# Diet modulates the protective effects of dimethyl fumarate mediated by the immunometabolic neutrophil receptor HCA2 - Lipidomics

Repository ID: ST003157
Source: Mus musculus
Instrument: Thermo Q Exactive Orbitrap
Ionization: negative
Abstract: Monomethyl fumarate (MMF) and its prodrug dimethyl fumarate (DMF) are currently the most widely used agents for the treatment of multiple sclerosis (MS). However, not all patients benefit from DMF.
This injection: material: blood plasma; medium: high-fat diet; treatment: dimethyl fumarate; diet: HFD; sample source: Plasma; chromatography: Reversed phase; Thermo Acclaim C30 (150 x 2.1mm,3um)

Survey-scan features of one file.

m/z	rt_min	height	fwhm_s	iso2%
743.537	6.18	3.3e4	30	-
746.500	6.20	8.5e4	12	10
479.357	6.22	3.8e4	17	-
604.463	6.27	5.4e5	11	7
705.521	6.27	1.1e5	11	12
645.499	6.27	6.6e4	11	-
762.510	6.30	1.8e5	11	10
1004.191	6.30	8.5e4	8	37
1339.707	6.30	6.6e4	9	36
1394.782	6.30	5.2e4	11	39
818.557	6.30	4.9e4	23	-
1135.709	6.30	4.9e4	14	30
949.523	6.30	3.5e4	14	-
750.537	6.36	1.6e5	10	11
769.552	6.36	9.3e4	14	-
796.515	6.36	4.7e4	29	-
919.461	6.36	4.3e4	16	-
465.395	6.36	3.1e4	11	-
1534.849	6.38	1.5e5	11	33
704.533	6.38	4.4e4	10	-
1119.716	6.41	2.6e5	9	37
911.463	6.41	7.4e4	10	-
1356.766	6.44	3.7e5	11	30
817.505	6.44	2.8e5	14	17
637.433	6.44	8.2e4	11	-
903.465	6.44	7.9e4	9	-
1234.743	6.44	7.2e4	11	-
1133.696	6.44	5.1e4	9	-
1182.712	6.44	4.8e4	9	-
586.452	6.44	4.5e4	17	-
885.492	6.44	4.3e4	13	-
735.531	6.46	1.9e5	11	16
1470.812	6.46	1.4e5	9	45
616.463	6.46	8.3e4	11	-
782.499	6.46	6.7e4	11	-
1424.752	6.46	6.3e4	9	-
1492.741	6.46	3.2e4	11	-
829.489	6.49	7.9e4	7	-
675.510	6.49	7.4e4	12	-
1134.699	6.49	6.2e4	9	-
1323.711	6.49	4.9e4	7	-
803.518	6.49	3.2e4	12	-
925.524	6.51	1.6e5	16	17
1388.792	6.51	1.5e5	8	28
531.443	6.51	1.3e5	18	-
738.510	6.51	1.2e5	9	12
642.440	6.51	9.6e4	9	-
854.499	6.51	7.3e4	9	-
844.516	6.51	6.1e4	9	-
858.524	6.51	6.0e4	15	-
336.859	6.51	5.7e4	21	-
731.536	6.51	5.5e4	12	-
577.451	6.51	5.2e4	8	-
778.415	6.51	5.1e4	7	-
1269.733	6.51	4.4e4	9	-
914.391	6.51	3.9e4	6	-
749.547	6.51	3.9e4	9	-
472.834	6.51	3.9e4	47	-
710.428	6.51	3.8e4	10	-
659.430	6.51	3.6e4	10	-
947.505	6.51	3.6e4	18	-
846.402	6.54	3.6e4	10	-
553.425	6.56	3.6e4	20	-
546.394	6.59	3.1e4	10	-
857.518	6.61	1.0e5	16	-
805.488	6.61	3.6e4	15	-
793.504	6.63	4.3e5	12	12
872.547	6.63	2.8e5	13	-
638.441	6.63	1.6e5	12	-
578.420	6.63	1.3e5	12	8
861.492	6.63	7.5e4	9	-
867.520	6.63	5.9e4	14	24
636.462	6.63	4.9e4	12	-
940.534	6.63	4.2e4	11	-
905.521	6.65	1.7e5	10	24
701.525	6.65	1.2e5	11	-
474.363	6.65	9.5e4	9	-
829.534	6.65	6.9e4	11	-
812.524	6.65	4.9e4	9	-
897.522	6.65	4.6e4	9	-
965.509	6.65	3.7e4	10	-
929.480	6.65	3.7e4	9	-
761.546	6.68	3.9e5	11	14
846.531	6.68	1.2e5	16	-
520.378	6.68	7.7e4	10	-
686.466	6.68	3.9e4	11	-
618.478	6.71	7.2e5	9	7
1305.755	6.73	1.8e5	10	35
550.425	6.73	7.2e4	17	-
1259.748	6.73	6.6e4	9	-
529.427	6.75	2.9e5	17	-
1444.797	6.75	1.4e5	10	87
901.546	6.75	7.8e4	13	28
1373.741	6.75	4.9e4	9	37
548.409	6.75	4.4e4	12	-
724.874	6.75	4.2e4	62	-
551.409	6.78	8.6e4	17	-
922.562	6.78	8.0e4	12	21
610.446	6.78	6.0e4	17	-
831.504	6.81	2.5e5	13	-
830.499	6.81	1.9e5	11	-
665.428	6.81	4.3e4	9	-
772.515	6.83	1.4e5	19	16
819.566	6.83	4.4e4	6	-
1183.692	6.83	3.7e4	10	-
769.503	6.85	3.3e5	11	16
852.481	6.85	4.3e4	7	-
837.491	6.85	4.3e4	9	-
1720.920	6.85	4.2e4	8	-
522.393	6.87	1.4e5	13	-
815.629	6.87	1.0e5	13	-
1458.811	6.87	8.2e4	8	41
621.437	6.87	4.3e4	8	-
833.511	6.87	4.3e4	13	-
846.587	6.87	4.3e4	19	-
732.462	6.87	4.0e4	7	-
593.123	6.87	3.5e4	8	-
859.457	6.87	3.2e4	7	-
816.540	6.92	3.5e5	13	15
446.376	6.92	2.9e5	17	-
843.519	6.92	2.8e5	11	-
818.498	6.92	1.0e5	18	-
1532.832	6.92	8.9e4	11	47
884.531	6.92	8.6e4	24	-
868.516	6.92	6.3e4	13	-
784.493	6.92	5.6e4	13	-
847.593	6.92	4.7e4	11	-
935.507	6.92	4.5e4	10	81
1001.442	6.92	4.1e4	8	-
933.455	6.92	3.6e4	10	-
1005.500	6.92	3.5e4	8	-
899.534	6.92	3.2e4	7	-
787.523	6.94	5.9e5	11	-
855.509	6.94	4.1e5	11	-
923.498	6.94	3.2e5	11	-
991.485	6.94	2.7e5	11	-
604.462	6.94	2.2e5	9	-
1059.472	6.94	1.8e5	11	-
1127.459	6.94	1.2e5	13	-
958.506	6.94	1.1e5	10	-
1094.478	6.94	8.5e4	10	-
763.561	6.94	8.1e4	26	-
866.553	6.94	8.0e4	16	-
1195.448	6.94	7.9e4	10	-
686.523	6.94	7.4e4	9	-
1002.492	6.94	6.2e4	11	-
867.519	6.94	5.6e4	10	-
911.506	6.94	4.7e4	7	-
1264.434	6.94	4.6e4	10	-
1070.481	6.94	4.5e4	8	-
733.551	6.94	3.8e4	8	-
940.485	6.94	3.8e4	10	-
1472.827	6.99	4.0e5	10	-
1516.836	6.99	2.8e5	10	42
890.517	6.99	1.5e5	13	-
1289.758	6.99	8.8e4	8	-
968.513	6.99	8.2e4	9	-
1026.494	6.99	7.6e4	10	-
1162.466	6.99	6.2e4	10	-
1541.816	6.99	5.3e4	21	-
871.591	6.99	4.4e4	11	-
832.538	7.02	3.6e5	11	-
762.508	7.02	1.8e5	17	-
806.497	7.02	9.3e4	18	-
900.527	7.02	8.9e4	9	-
969.609	7.04	6.8e5	9	17
1506.752	7.04	6.5e5	11	39
1254.765	7.04	4.5e5	9	27
1189.755	7.04	4.2e5	14	-
1034.535	7.04	3.8e5	13	-
984.520	7.04	3.7e5	19	-
1574.740	7.04	2.5e5	9	-
1102.522	7.04	2.4e5	11	-
652.456	7.04	2.3e5	14	-
1227.747	7.04	2.2e5	9	56
1052.507	7.04	2.1e5	19	30
722.498	7.04	2.0e5	14	-
925.506	7.04	1.6e5	11	-
1120.494	7.04	1.3e5	25	-
1355.673	7.04	1.3e5	9	-
1237.776	7.04	1.2e5	9	-
1188.483	7.04	1.1e5	16	-
1305.696	7.04	1.1e5	10	-
993.493	7.04	9.2e4	20	-
662.477	7.04	9.1e4	18	-
1238.498	7.04	8.3e4	11	-
778.501	7.04	4.4e4	16	-
532.445	7.04	4.0e4	68	-
1042.474	7.04	3.9e4	24	-
788.524	7.09	6.4e5	23	-
966.548	7.09	6.1e5	13	19
916.533	7.09	5.8e5	18	-
838.540	7.09	3.3e5	11	25
1170.512	7.09	1.5e5	9	-
1485.953	7.09	1.5e5	11	-
505.426	7.09	9.3e4	13	-
1321.710	7.09	8.2e4	11	-
792.539	7.09	6.9e4	14	-
1061.477	7.09	6.0e4	18	-
942.587	7.09	5.9e4	13	-
